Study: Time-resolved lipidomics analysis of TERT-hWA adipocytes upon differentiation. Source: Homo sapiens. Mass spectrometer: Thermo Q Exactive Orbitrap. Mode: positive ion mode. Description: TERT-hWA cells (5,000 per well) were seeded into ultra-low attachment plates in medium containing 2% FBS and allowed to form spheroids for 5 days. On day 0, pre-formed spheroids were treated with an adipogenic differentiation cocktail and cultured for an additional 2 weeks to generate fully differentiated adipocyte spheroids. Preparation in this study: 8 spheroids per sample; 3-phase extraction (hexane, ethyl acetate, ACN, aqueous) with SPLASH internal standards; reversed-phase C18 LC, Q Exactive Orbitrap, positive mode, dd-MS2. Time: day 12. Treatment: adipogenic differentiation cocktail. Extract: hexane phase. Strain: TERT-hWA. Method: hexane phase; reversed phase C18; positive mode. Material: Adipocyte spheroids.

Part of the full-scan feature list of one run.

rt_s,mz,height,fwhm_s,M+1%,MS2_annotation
1198,294.9388,6.9e5,40,-,
1198,893.7010,6.8e5,21,61,
1198,498.9013,6.2e5,43,-,
1198,420.8849,5.0e5,38,-,
1198,436.3421,4.6e5,38,27,C26H46NO4+
1200,808.7391,7.0e6,16,56,
1200,566.8887,4.0e5,43,-,
1203,929.7554,1.5e6,16,65,C59H102O6 [M+Na]+
1203,312.3627,6.8e5,1313,-,
1206,879.7394,2.0e7,13,60,
1206,924.8001,8.7e6,16,65,TG 56:6; C59H102O6 [M+NH4]+
1206,895.7135,3.6e6,16,62,
1206,874.8562,7.1e5,13,67,
1206,930.8475,6.9e5,19,68,
1206,916.8316,4.9e5,19,68,
1208,874.7853,1.6e8,16,60,
1208,902.8144,6.8e6,16,60,
1208,958.8783,1.5e6,16,70,
1208,888.7987,1.0e6,19,-,
1208,947.7274,9.1e5,16,60,
1208,944.8629,7.6e5,13,70,
1208,782.7236,7.0e5,16,49,TG 45:0; C48H92O6 [M+NH4]+
1211,886.7845,9.4e5,40,72,TG 53:4; C56H100O6 [M+NH4]+
1211,905.7535,6.2e5,27,-,
1214,251.1856,8.3e5,1318,-,C12H27O5+
1216,900.7996,8.1e6,42,60,
1216,869.6978,3.8e6,19,56,
1219,853.7243,3.0e7,19,57,C53H98O6 [M+Na]+
1219,848.6864,5.3e6,16,60,
1219,848.8567,4.7e6,16,54,
1219,848.7044,4.7e6,19,51,
1219,932.8635,3.6e6,19,69,
1219,575.5035,2.6e6,19,40,
1219,918.8478,2.2e6,19,61,
1219,848.6616,1.9e6,19,63,
1219,904.8276,1.7e6,29,61,
1219,848.8801,1.6e6,21,-,
1219,831.7464,8.2e5,19,57,C53H99O6+
1219,394.3532,6.6e5,1148,20,C21H48NO5+
1219,989.7008,5.8e5,19,68,
1222,848.7709,7.7e8,16,58,TG 50:2; C53H98O6 [M+NH4]+
1222,921.7118,2.9e6,19,58,
1222,577.5195,1.7e6,19,47,
1222,911.6823,6.0e5,21,64,
1222,891.8216,5.5e5,21,-,
1222,1057.6897,5.0e5,19,46,
1227,829.7992,4.0e7,16,55,
1227,828.7929,2.5e6,16,-,
1227,857.8284,7.2e5,16,50,
1227,570.5476,4.4e5,16,-,
1232,822.7555,5.0e8,19,56,TG 48:1; C51H96O6 [M+NH4]+
1232,549.4881,4.7e6,24,39,C35H66O5 [M+H-H2O]+
1232,895.6955,1.9e6,16,52,
1232,892.8318,1.5e6,21,64,
1232,551.5044,1.3e6,19,40,
1232,805.7286,8.1e5,13,54,
1232,879.8110,7.1e5,37,-,
1232,885.6663,4.7e5,19,69,
1235,827.7095,2.3e7,24,58,C51H96O6 [M+Na]+
1235,843.6834,2.7e6,29,52,
1235,906.8478,2.7e6,21,64,
1235,963.6819,4.8e5,16,49,
1240,888.8000,3.0e6,19,68,TG 53:3; C56H102O6 [M+NH4]+
1240,952.8314,5.9e5,37,63,C61H110NO6+
1243,796.7393,5.3e7,13,55,TG 46:0; C49H94O6 [M+NH4]+
1243,523.4722,7.8e5,16,39,C33H64O5 [M+H-H2O]+
1245,801.6945,5.6e6,19,53,C49H94NaO6+
1245,837.7730,3.9e6,38,30,
1245,817.6688,8.5e5,16,47,
1245,880.8299,6.2e5,19,51,
1248,926.8159,3.8e6,19,65,TG 56:5; C59H104O6 [M+NH4]+
1248,806.7606,4.5e5,16,55,
1251,862.7847,1.1e7,19,63,TG 51:2; C54H100O6 [M+NH4]+
1251,931.7718,6.7e5,19,62,
1254,867.7403,2.0e6,16,58,
1256,811.7580,6.6e5,24,31,
1259,825.6952,1.5e6,35,58,
1259,905.7567,9.0e5,30,64,
1259,851.7110,4.8e5,32,57,
1264,836.7696,6.4e6,38,-,TG 49:1; C52H98O6 [M+NH4]+
1264,841.7256,1.5e6,19,54,C52H98O6 [M+Na]+
1267,902.8166,4.0e7,22,63,TG 54:3; C57H104O6 [M+NH4]+
1267,907.7716,9.2e6,16,62,C57H104O6 [M+Na]+
1267,930.8468,1.9e6,19,61,
1267,923.7459,1.8e6,16,61,
1267,436.3421,4.5e5,46,-,
1270,438.3795,5.0e5,1270,-,C23H52NO6+
1272,928.8315,1.5e6,48,65,TG 56:4; C59H106O6 [M+NH4]+
1275,810.7548,1.2e6,19,-,
1278,876.8736,8.7e5,16,45,
1280,876.8020,2.2e8,19,59,TG 52:2; C55H102O6 [M+NH4]+
1280,881.7558,2.3e7,21,59,C55H102O6 [M+Na]+
1280,897.7296,3.4e6,21,59,C55H102KO6+
1280,960.8948,1.8e6,19,68,
1280,946.8794,1.1e6,16,63,
1280,949.7434,1.1e6,19,62,
1280,918.8481,6.6e5,24,63,
1280,933.8655,6.5e5,21,-,
1280,603.5349,6.4e5,19,44,C39H71O4+
1291,954.8470,5.1e5,35,68,C61H112NO6+
